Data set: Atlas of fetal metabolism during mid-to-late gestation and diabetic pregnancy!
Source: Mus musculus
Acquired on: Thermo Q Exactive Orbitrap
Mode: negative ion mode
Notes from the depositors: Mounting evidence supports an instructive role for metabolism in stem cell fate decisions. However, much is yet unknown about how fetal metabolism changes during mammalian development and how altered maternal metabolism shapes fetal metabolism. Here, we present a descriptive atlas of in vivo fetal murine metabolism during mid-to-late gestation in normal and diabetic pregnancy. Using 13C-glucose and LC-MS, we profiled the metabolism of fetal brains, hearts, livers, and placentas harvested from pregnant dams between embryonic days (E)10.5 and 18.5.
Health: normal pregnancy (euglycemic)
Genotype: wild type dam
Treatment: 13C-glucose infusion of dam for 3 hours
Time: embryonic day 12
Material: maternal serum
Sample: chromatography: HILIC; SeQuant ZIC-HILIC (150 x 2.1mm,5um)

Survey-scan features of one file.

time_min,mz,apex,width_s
12.22,182.956,7.5e4,68
12.22,145.104,1.8e4,20
12.22,356.896,1.4e4,75
12.22,379.041,1.3e4,33
12.22,466.999,1.3e4,33
12.28,94.991,1.1e5,44
12.28,169.122,8.3e3,148
12.33,126.054,1.2e4,162
12.33,200.950,9.4e3,99
12.39,185.028,1.7e4,58
12.44,341.190,6.1e4,21
12.44,363.172,1.4e4,17
12.44,341.178,1.3e4,14
12.44,215.066,9.0e3,288
12.51,94.991,1.3e5,14
12.51,182.997,3.9e4,75
12.51,184.931,2.9e4,82
12.51,182.981,2.2e4,21
12.51,317.023,9.4e3,24
12.57,271.080,9.3e4,27
12.57,235.078,9.1e4,34
12.57,182.987,7.4e4,48
12.57,182.897,6.9e4,31
12.57,173.077,5.5e4,28
12.57,173.042,4.2e4,27
12.57,301.049,4.0e4,34
12.57,138.986,3.7e4,131
12.57,362.146,2.8e4,31
12.57,355.054,2.8e4,31
12.57,173.109,2.2e4,31
12.57,104.999,1.8e4,152
12.57,295.041,1.5e4,31
12.57,347.068,1.2e4,21
12.57,372.068,1.2e4,24
12.57,309.027,9.7e3,21
12.57,169.085,9.4e3,63
12.62,369.196,2.9e5,21
12.62,347.215,2.6e5,21
12.62,521.325,9.9e4,18
12.62,182.936,9.8e4,55
12.62,213.083,9.1e4,31
12.62,229.061,8.4e4,31
12.62,174.100,8.0e4,24
12.62,293.062,7.6e4,31
12.62,384.191,7.2e4,31
12.62,183.030,6.7e4,28
12.62,178.058,6.6e4,31
12.62,257.086,6.5e4,31
12.62,279.068,5.9e4,34
12.62,391.178,5.8e4,24
12.62,253.076,5.2e4,31
12.62,373.064,4.5e4,31
12.62,156.076,4.5e4,24
12.62,369.184,4.1e4,21
12.62,211.059,3.9e4,31
12.62,295.032,3.9e4,31
12.62,445.191,3.1e4,21
12.62,543.309,2.9e4,18
12.62,451.041,2.8e4,31
12.62,315.044,2.6e4,34
12.62,251.093,2.5e4,28
12.62,385.160,2.3e4,21
12.62,391.166,2.2e4,24
12.62,455.013,2.1e4,34
12.62,319.047,2.0e4,34
12.62,335.025,2.0e4,28
12.62,377.036,1.9e4,31
12.62,467.173,1.7e4,21
12.62,385.172,1.7e4,17
12.62,565.291,1.6e4,14
12.62,407.141,1.5e4,17
12.62,485.024,1.4e4,31
12.62,475.161,1.4e4,17
12.62,395.046,1.3e4,28
12.62,489.156,1.3e4,14
12.62,222.083,1.3e4,28
12.62,273.060,1.2e4,24
12.62,558.301,1.2e4,14
12.62,176.113,9.6e3,21
12.62,417.028,8.9e3,24
12.62,184.943,8.8e3,24
12.62,132.966,8.6e3,306
12.62,619.302,8.4e3,14
12.62,255.073,8.4e3,21
12.62,580.283,8.2e3,14
12.62,235.120,8.0e3,173
12.68,173.127,5.3e4,31
12.68,173.080,2.9e4,51
12.68,173.162,1.9e4,24
12.68,407.047,1.7e4,28
12.68,251.052,1.4e4,27
12.68,329.070,1.3e4,24
12.68,293.050,1.1e4,24
12.68,315.031,9.2e3,21
12.68,240.142,8.1e3,237
12.74,443.147,2.4e4,21
12.74,316.889,1.0e4,71
12.74,476.994,1.0e4,24
12.79,887.303,1.3e5,21
12.79,591.199,2.7e4,21
12.79,354.317,2.6e4,21
12.79,443.398,2.1e4,14
12.79,184.953,1.9e4,31
12.79,354.517,1.7e4,17
12.79,380.904,1.4e4,114
12.79,354.717,1.3e4,17
12.79,186.964,1.3e4,198
12.79,123.945,1.2e4,21
12.79,379.907,8.5e3,90
12.85,898.293,1.2e4,17
12.85,241.964,9.5e3,91
12.91,184.933,3.1e4,155
12.91,259.920,1.5e4,170
12.91,163.986,1.5e4,104
12.91,337.897,1.1e4,157
12.91,137.990,1.1e4,132
12.91,968.329,1.0e4,17
12.91,383.212,8.5e3,14
12.96,198.953,1.4e5,159
12.96,164.982,2.9e4,97
12.96,94.969,1.7e4,65
12.96,302.927,1.3e4,104
12.96,293.083,9.8e3,17
12.96,260.917,9.6e3,111
12.96,354.920,9.2e3,119
12.96,221.935,8.6e3,74
13.02,112.936,2.0e5,17
13.02,258.920,8.7e4,173
13.02,209.101,6.4e4,28
13.02,260.928,1.9e4,115
13.02,196.974,1.9e4,14
13.02,317.873,1.8e4,21
13.02,242.960,1.8e4,97
13.02,160.968,1.7e4,149
13.02,307.078,1.1e4,24
13.02,264.942,1.1e4,91
13.02,243.076,1.1e4,21
13.02,169.086,1.0e4,60
13.08,220.935,7.2e4,166
13.08,199.952,1.7e4,128
13.08,358.879,1.6e4,123
13.08,249.093,1.3e4,21
13.08,227.099,1.3e4,17
13.08,285.096,1.1e4,17
13.08,238.888,9.4e3,38
13.14,276.931,7.9e4,159
13.14,197.956,3.8e4,145
13.14,182.930,3.3e4,17
13.14,278.927,1.2e4,173
13.20,298.912,8.3e4,156
13.20,182.996,1.9e4,35
13.20,277.930,1.7e4,141
13.20,198.966,1.0e4,172
13.20,286.012,1.0e4,172
13.20,256.944,9.6e3,102
13.20,338.894,9.0e3,98
13.25,182.987,6.4e4,21
13.25,219.939,2.1e4,101
13.25,275.934,2.1e4,173
13.25,254.911,1.3e4,112
13.31,183.027,8.0e4,25
13.31,320.895,3.6e4,119
13.31,280.903,2.4e4,200
13.31,136.948,2.4e4,192
13.31,297.916,2.3e4,123
13.31,360.886,1.2e4,140
13.31,276.943,8.2e3,165
13.31,236.909,8.1e3,98
13.37,254.981,4.7e4,21
13.37,257.924,2.5e4,152
13.37,182.981,1.8e4,35
13.43,114.935,1.2e4,189
13.49,316.910,1.3e4,105
13.49,319.898,1.0e4,129
13.49,125.899,8.5e3,53
13.55,182.898,7.9e4,49
13.55,336.897,3.9e4,191
13.55,152.925,1.9e4,192
13.55,184.937,1.2e4,119
13.55,335.901,1.1e4,194
13.61,192.918,2.0e4,189
13.61,166.076,8.4e3,316
13.67,182.930,2.8e4,21
13.67,398.871,1.1e4,105
13.67,183.001,9.7e3,46
13.79,260.873,1.4e5,28
13.79,118.941,7.5e4,28
13.79,282.854,4.0e4,28
13.79,809.253,4.0e4,25
13.79,378.842,1.4e4,21
13.79,300.852,1.3e4,25
13.79,278.870,1.2e4,21
13.79,358.849,1.2e4,21
13.79,380.831,1.1e4,21
13.79,146.919,1.0e4,21
13.79,471.960,1.0e4,18
13.79,322.847,9.4e3,18
13.84,182.996,2.3e4,74
13.84,182.978,2.2e4,46
13.84,276.846,1.3e4,21
